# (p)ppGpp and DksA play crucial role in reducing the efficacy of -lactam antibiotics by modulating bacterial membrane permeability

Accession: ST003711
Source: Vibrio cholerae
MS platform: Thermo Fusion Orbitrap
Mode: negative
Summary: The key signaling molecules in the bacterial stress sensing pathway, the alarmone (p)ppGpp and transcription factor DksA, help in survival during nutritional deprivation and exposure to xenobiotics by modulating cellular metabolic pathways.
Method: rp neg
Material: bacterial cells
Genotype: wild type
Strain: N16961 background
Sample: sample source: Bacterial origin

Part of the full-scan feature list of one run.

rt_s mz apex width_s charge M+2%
559 411.0259 1.6e4 46 - -
559 416.9808 1.4e4 39 - -
559 601.0130 1.2e4 16 - -
561 397.0103 3.3e4 50 - -
561 377.0039 2.8e4 50 - -
561 290.9874 2.7e4 53 - -
561 394.9945 2.7e4 43 - -
561 363.0056 2.7e4 30 - -
561 421.0114 2.7e4 64 - -
561 481.0290 2.6e4 52 - -
561 453.0176 2.5e4 53 - -
561 424.9861 2.2e4 55 - -
561 369.0154 2.1e4 36 - -
561 349.0090 2.1e4 34 - -
561 479.0336 2.1e4 45 - -
561 345.0150 2.0e4 27 - -
561 391.0202 1.8e4 27 - -
561 308.9164 1.7e4 125 - -
561 330.9823 1.7e4 37 - -
561 497.0605 1.5e4 20 - -
561 543.0457 1.4e4 41 - -
561 304.9827 1.4e4 11 - -
561 280.9856 1.3e4 16 - -
561 583.0224 1.2e4 32 - -
563 364.9850 3.2e4 21 - -
563 463.1613 3.1e4 18 - -
563 392.9806 3.1e4 27 - -
563 384.9901 2.9e4 39 - -
563 401.0029 2.0e4 11 - -
565 362.9879 2.7e4 45 - -
565 378.9848 2.1e4 12 - -
565 406.9762 2.0e4 39 - -
565 170.9442 1.5e4 101 - -
565 454.9776 1.4e4 29 - -
566 336.9731 1.6e4 21 - -
568 439.0012 3.1e4 61 - -
568 548.2973 1.8e4 12 - -
568 627.0280 1.6e4 62 - -
570 428.9973 3.3e4 46 - -
570 330.9996 2.7e4 25 - -
570 491.0137 2.2e4 39 - -
570 448.9863 2.1e4 73 - -
570 515.0511 2.1e4 37 - -
570 461.0229 1.8e4 45 - -
570 609.0379 1.4e4 23 - -
572 380.9962 3.4e4 21 - -
572 400.9855 3.0e4 46 - -
572 443.0132 2.6e4 43 - -
572 401.0215 2.2e4 36 - -
572 381.0152 2.1e4 37 - -
572 467.0334 1.9e4 39 - -
572 457.0292 1.9e4 29 - -
572 441.0164 1.6e4 37 - -
572 262.9922 1.5e4 12 - -
572 499.0395 1.4e4 21 - -
574 497.0044 3.5e4 55 - -
574 547.0208 3.5e4 52 - -
574 488.9984 3.3e4 50 - -
574 579.0270 3.2e4 50 - -
574 533.0417 3.2e4 46 - -
574 565.0478 3.0e4 45 - -
574 518.9897 3.0e4 54 - -
574 461.0039 2.9e4 45 - -
574 503.0145 2.9e4 54 - -
574 456.9915 2.9e4 55 - -
574 511.0199 2.9e4 39 - -
574 479.0135 2.8e4 50 - -
574 553.0114 2.7e4 55 - -
574 476.9979 2.7e4 41 - -
574 665.0052 2.6e4 37 - -
574 429.0165 2.5e4 50 - -
574 439.0191 2.5e4 39 - -
574 438.9826 2.4e4 50 - -
574 486.9837 2.4e4 46 - -
574 517.0298 2.2e4 46 - -
574 547.0574 2.1e4 39 - -
574 697.0114 2.1e4 36 - -
574 613.0123 2.1e4 71 - -
574 595.0217 2.1e4 71 - -
574 407.0141 2.0e4 52 - -
574 567.0269 2.0e4 50 - -
574 495.0272 2.0e4 80 - -
574 641.0238 1.9e4 32 - -
574 593.0425 1.8e4 43 - -
574 643.0392 1.8e4 36 - -
574 579.0636 1.7e4 23 - -
574 421.0280 1.6e4 21 - -
574 433.0279 1.6e4 27 - -
574 663.0086 1.6e4 59 - -
574 489.0354 1.6e4 29 - -
574 639.0084 1.6e4 11 - -
574 413.0214 1.5e4 25 - -
574 459.0268 1.5e4 52 - -
574 527.0511 1.5e4 37 - -
574 495.0447 1.4e4 30 - -
574 620.0232 1.3e4 20 - -
575 615.0448 3.3e4 41 - -
575 493.0102 3.3e4 45 - -
575 399.0058 3.2e4 37 - -
575 475.0196 3.0e4 45 - -
575 387.0059 2.9e4 34 - -
575 568.9865 2.7e4 34 - -
575 645.0355 2.7e4 34 - -
575 513.0353 2.6e4 46 - -
575 647.0508 2.5e4 30 - -
575 527.0140 2.5e4 61 - -
575 485.0240 2.5e4 52 - -
575 431.0121 2.4e4 37 - -
575 409.0104 2.4e4 46 - -
575 603.0084 2.3e4 46 - -
575 595.0022 2.2e4 59 - -
575 561.0363 2.2e4 48 - -
575 611.0332 2.2e4 54 - -
575 459.0073 2.2e4 55 - -
575 627.0450 2.2e4 36 - -
575 659.0145 2.0e4 43 - -
575 711.0273 1.9e4 43 - -
575 536.9808 1.9e4 39 - -
575 575.0324 1.9e4 39 - -
575 629.0598 1.9e4 21 - -
575 598.9959 1.7e4 62 - -
575 525.0357 1.5e4 34 - -
575 649.0300 1.4e4 41 - -
575 473.0230 1.4e4 32 - -
575 650.9902 1.4e4 34 - -
577 482.9887 3.5e4 46 - -
577 563.0321 3.5e4 43 - -
577 368.9792 3.1e4 41 - -
577 471.0080 3.1e4 57 - -
577 427.0009 2.7e4 45 - -
577 476.9795 2.3e4 41 - -
577 635.0147 2.0e4 41 - -
577 591.0268 1.8e4 52 - -
577 541.0303 1.7e4 46 - -
577 401.0036 1.7e4 18 - -
577 474.9822 1.7e4 39 - -
577 493.0292 1.6e4 36 - -
577 483.0252 1.6e4 34 - -
577 623.0330 1.4e4 21 - -
579 457.0093 2.9e4 34 - -
579 663.0262 2.8e4 36 - -
579 413.0029 2.8e4 27 - -
579 348.9901 2.7e4 16 - -
579 444.9916 2.6e4 43 - -
579 545.0416 2.5e4 48 - -
579 611.0141 2.3e4 43 - -
579 395.0136 2.0e4 71 - -
579 320.9778 1.9e4 30 - -
579 498.9839 1.7e4 62 - -
579 625.0295 1.7e4 41 - -
579 623.0134 1.5e4 32 - -
579 549.0359 1.4e4 18 - -
581 511.0008 3.5e4 39 - -
581 514.9951 3.5e4 50 - -
581 521.0049 3.4e4 52 - -
581 683.0323 3.4e4 32 - -
581 550.9958 3.3e4 54 - -
581 404.9966 3.0e4 37 - -
581 414.9818 3.0e4 16 - -
581 647.0148 2.9e4 39 - -
581 412.9853 2.7e4 39 - -
581 661.0302 2.7e4 32 - -
581 571.0020 2.7e4 46 - -
581 425.0046 2.6e4 54 - -
581 715.0384 2.3e4 41 - -
581 617.0240 2.2e4 45 - -
581 627.0083 2.2e4 48 - -
581 577.0315 1.6e4 52 - -
581 620.9985 1.6e4 45 - -
581 418.9761 1.6e4 21 - -
581 625.0488 1.5e4 21 - -
581 471.0249 1.5e4 30 - -
581 193.0870 1.5e4 13 - -
581 691.0208 1.5e4 21 - -
581 631.0028 1.4e4 68 - -
581 581.0426 1.4e4 25 - -
582 469.0092 3.4e4 32 - -
582 665.0416 3.3e4 29 - -
582 579.0076 3.3e4 43 - -
582 525.0165 3.2e4 34 - -
582 629.0240 3.2e4 41 - -
582 632.9990 3.2e4 37 - -
582 600.9927 3.1e4 34 - -
582 561.0169 3.1e4 46 - -
582 495.0075 3.0e4 59 - -
582 687.0074 3.0e4 32 - -
582 478.9942 2.9e4 37 - -
582 450.9825 2.9e4 45 - -
582 506.9891 2.9e4 43 - -
582 538.9958 2.9e4 48 - -
582 520.9104 2.8e4 125 - -
582 697.0476 2.8e4 29 - -
582 509.0043 2.6e4 43 - -
582 507.0259 2.6e4 39 - -
582 446.9880 2.6e4 34 - -
582 585.0177 2.6e4 50 - -
582 499.0024 2.5e4 91 - -
582 543.0262 2.4e4 45 - -
582 595.0386 2.4e4 46 - -
582 681.0168 2.4e4 34 - -
582 575.0145 2.4e4 43 - -
582 679.0210 2.4e4 39 - -
582 593.0234 2.3e4 50 - -
582 559.0206 2.3e4 54 - -
582 695.0325 2.3e4 45 - -
582 557.0235 2.2e4 37 - -
582 629.0046 2.2e4 46 - -
582 677.0418 2.1e4 39 - -
582 643.0202 2.1e4 45 - -
582 530.9894 2.0e4 62 - -
582 341.1794 1.9e4 7 - -
582 693.0365 1.9e4 34 - -
582 539.0327 1.9e4 46 - -
582 573.0173 1.8e4 41 - -
582 588.9925 1.8e4 39 - -
582 523.0195 1.8e4 46 - -
582 659.0514 1.8e4 30 - -
582 645.0182 1.7e4 70 - -
582 580.9874 1.6e4 41 - -
582 661.0662 1.6e4 20 - -
582 460.9863 1.5e4 52 - -
582 675.0264 1.4e4 45 - -
584 449.0029 3.4e4 30 - -
584 649.0106 3.1e4 43 - -
584 434.9872 3.1e4 34 - -
584 489.0160 3.0e4 36 - -
584 559.0017 2.8e4 39 - -
584 558.9826 2.8e4 37 - -
584 512.9983 2.8e4 64 - -
584 451.0185 2.6e4 29 - -
584 535.0206 2.3e4 55 - -
584 494.9885 2.2e4 39 - -
584 597.0543 2.2e4 39 - -
584 462.9825 2.2e4 30 - -
584 442.9953 2.1e4 73 - -
584 679.0569 2.0e4 29 - -
584 599.0335 2.0e4 37 - -
584 675.0456 1.9e4 30 - -
584 521.0232 1.8e4 39 - -
584 402.9809 1.7e4 29 - -
584 608.9986 1.5e4 37 - -
584 609.0540 1.5e4 11 - -
584 296.8905 1.5e4 36 - -
584 673.0302 1.4e4 34 - -
586 430.9952 2.7e4 73 - -
586 562.9957 2.4e4 55 - -
586 398.9870 2.3e4 21 - -
586 515.0313 2.2e4 30 - -
586 634.9949 2.1e4 41 - -
586 593.0054 2.0e4 61 - -
586 571.0387 1.9e4 29 - -
586 682.9968 1.4e4 12 - -
586 527.0317 1.3e4 20 - -
588 466.9937 3.1e4 36 - -
588 613.0292 3.1e4 43 - -
588 701.0231 2.8e4 37 - -
588 523.3043 2.8e4 9 - -
588 422.9875 2.7e4 36 - -
588 541.0106 2.4e4 36 - -
588 577.0475 1.8e4 27 - -
588 639.0265 1.7e4 41 - -
588 631.0395 1.4e4 21 - -
588 547.0376 1.3e4 14 - -
588 618.9841 1.3e4 11 - -
590 552.9918 3.3e4 41 - -
590 520.9858 3.1e4 37 - -
590 596.9982 3.0e4 46 - -
590 577.0113 2.7e4 52 - -
590 501.0164 2.3e4 45 - -
590 609.0175 2.0e4 48 - -
590 570.9832 2.0e4 37 - -
590 589.0294 1.9e4 36 - -
590 524.9800 1.8e4 30 - -
590 672.9919 1.7e4 30 - -
590 612.9929 1.6e4 45 - -
590 368.8898 1.4e4 37 - -
590 573.0358 1.3e4 27 - -
591 410.9875 3.5e4 23 - -
591 249.1531 3.4e4 11 - -
591 564.9918 3.4e4 41 - -
591 551.0128 3.1e4 39 - -
591 519.0071 2.8e4 36 - -
591 532.9859 2.6e4 41 - -
591 607.0203 2.2e4 43 - -
591 576.9922 2.0e4 29 - -
591 713.0231 1.9e4 37 - -
591 556.9863 1.7e4 34 - -
591 468.9731 1.5e4 29 - -
591 646.9952 1.5e4 32 - -
591 92.9278 1.4e4 30 - -
591 538.9768 1.3e4 16 - -
593 475.0002 3.2e4 34 - -
593 378.9811 3.0e4 9 - -
593 507.0067 3.0e4 34 - -
593 358.9749 3.0e4 12 - -
593 528.9918 3.0e4 36 - -
593 543.0074 2.9e4 41 - -
593 531.0082 2.9e4 78 - -
593 513.0177 2.8e4 78 - -
593 545.0050 2.8e4 54 - -
593 526.9951 2.7e4 41 - -
593 536.9982 2.7e4 39 - -
593 533.0223 2.7e4 36 - -
593 560.9983 2.6e4 45 - -
593 602.9890 2.6e4 39 - -
593 516.9930 2.4e4 78 - -
593 539.0139 2.4e4 41 - -
593 563.0147 2.3e4 82 - -
593 500.9795 2.3e4 30 - -
593 751.0196 2.2e4 29 - -
593 545.0240 2.1e4 84 - -
593 488.9795 2.1e4 39 - -
593 544.9858 2.0e4 36 - -
593 553.0288 2.0e4 23 - -
593 719.0137 2.0e4 39 - -
593 667.0012 1.9e4 39 - -
593 621.0161 1.8e4 30 - -
593 644.9990 1.7e4 45 - -
593 614.9892 1.7e4 36 - -
593 430.9285 1.6e4 39 - -
593 496.9852 1.6e4 30 - -
593 653.0051 1.5e4 41 - -
593 554.9888 1.4e4 30 - -
593 546.9827 1.4e4 21 - -
593 657.0356 1.3e4 14 - -
593 464.9784 1.3e4 9 - -
593 352.9122 1.1e4 18 - -
595 504.9912 3.0e4 39 - -
595 524.9978 2.8e4 41 - -
595 557.0046 2.4e4 43 - -
595 583.0187 2.1e4 30 - -
595 591.0085 1.9e4 54 - -
595 574.9952 1.9e4 39 - -
595 565.0280 1.8e4 30 - -
595 699.0075 1.6e4 45 - -
595 603.0450 1.6e4 20 - -
595 585.0343 1.4e4 16 - -
595 737.0038 1.3e4 20 - -
595 653.0421 1.2e4 23 - -
595 577.0299 1.1e4 11 - -
595 693.0167 1.1e4 27 - -
595 671.0324 1.1e4 25 - -
597 484.9848 2.3e4 45 - -
597 733.0296 1.8e4 41 - -
597 621.0357 1.8e4 39 - -
597 452.9780 1.7e4 23 - -
597 440.9782 1.4e4 21 - -
597 170.9442 1.4e4 37 - -
597 704.9976 1.4e4 32 - -
597 633.0170 1.3e4 32 - -
599 569.0035 3.2e4 34 - -
599 548.9988 2.7e4 68 - -
599 589.0104 2.2e4 43 - -
599 571.0194 2.1e4 46 - -
599 582.9832 1.7e4 30 - -
599 603.0254 1.5e4 34 - -
599 731.0136 1.4e4 30 - -
599 300.9024 1.2e4 32 - -
600 472.9843 3.3e4 30 - -
600 162.8390 3.1e4 64 - -
600 492.9915 2.4e4 48 - -
600 601.0100 2.1e4 32 - -
600 625.0110 1.9e4 41 - -
600 607.0009 1.7e4 32 - -
600 566.9885 1.7e4 32 - -
600 461.1594 1.3e4 25 - -
600 314.9878 1.2e4 21 - -
600 671.0136 1.0e4 14 - -
602 113.9888 3.3e4 268 - -
602 277.1447 1.8e4 7 - -
602 522.9821 1.7e4 27 - -
602 148.9496 1.4e4 32 - -
602 512.9793 1.4e4 21 - -
602 247.0009 1.2e4 23 - -
602 172.8678 1.2e4 34 - -
604 581.0055 2.1e4 86 - -
604 193.0870 1.4e4 119 - -
604 693.4718 1.4e4 18 - -
604 292.9869 1.2e4 18 - -
606 428.9780 1.8e4 9 - -
606 586.9942 1.8e4 36 - -
606 542.9890 1.8e4 45 - -
606 639.0067 1.6e4 29 - -
606 702.5084 1.3e4 21 - -
606 490.9753 1.1e4 14 - -
606 534.9824 9.6e3 12 - -
607 852.4995 2.4e4 20 1 -
607 450.2628 1.6e4 9 - -
607 232.9148 1.2e4 25 - -
607 510.9824 1.2e4 23 - -
607 765.0346 1.2e4 12 - -
607 502.9751 1.1e4 12 - -
607 228.9636 9.5e3 16 - -
607 677.0236 9.0e3 11 - -
607 683.0130 8.9e3 11 - -
609 170.8708 1.7e4 43 - -
609 228.9906 1.4e4 138 - -
609 657.0171 1.4e4 34 - -
609 216.9372 1.4e4 30 - -
609 769.0103 1.3e4 21 - -
